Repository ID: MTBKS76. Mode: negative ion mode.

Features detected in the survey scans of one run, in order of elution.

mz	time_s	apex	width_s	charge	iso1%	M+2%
865.298	2079	3.8e3	94	-	-	-
437.665	2079	3.4e3	20	-	-	-
835.358	2079	3.1e3	136	-	-	-
716.803	2079	2.0e3	15	-	-	-
1411.597	2081	1.4e4	12	-	-	-
358.655	2081	1.1e4	12	2	26	-
1425.125	2081	1.1e4	10	-	-	-
712.294	2081	1.0e4	17	2	104	-
1425.552	2081	9.2e3	12	1	57	-
1367.106	2081	7.9e3	8	1	62	-
785.295	2081	5.7e3	12	-	-	-
1384.601	2081	5.6e3	16	1	85	-
1388.612	2081	5.3e3	16	-	-	-
1456.618	2081	4.8e3	10	-	-	-
739.320	2081	4.6e3	10	-	-	-
1447.581	2081	3.9e3	12	1	95	102
728.273	2081	2.8e3	50	-	-	-
1368.624	2083	8.3e3	10	-	-	-
1247.547	2083	8.0e3	8	-	-	-
1249.555	2083	7.6e3	18	-	-	-
463.216	2083	7.5e3	12	-	-	-
1401.618	2083	4.6e3	19	1	87	-
455.192	2083	2.3e3	21	-	-	-
1431.545	2085	1.2e4	10	1	73	-
1413.616	2085	8.6e3	19	1	46	-
1325.554	2085	7.9e3	8	-	-	-
877.334	2085	6.1e3	118	-	-	-
752.810	2085	5.3e3	34	-	-	-
463.887	2085	4.5e3	10	-	-	-
1433.557	2087	1.6e4	18	1	76	58
713.301	2087	4.7e3	22	2	61	-
1427.554	2087	3.8e3	18	-	-	-
1328.579	2091	4.8e3	13	-	-	-
479.250	2091	4.2e3	10	-	-	-
606.794	2091	2.9e3	13	-	-	-
1281.572	2091	2.9e3	11	-	-	-
947.451	2093	2.4e3	13	-	-	-
876.333	2096	1.6e4	520	-	-	-
652.295	2096	6.0e3	11	2	65	-
944.319	2096	3.0e3	105	-	-	-
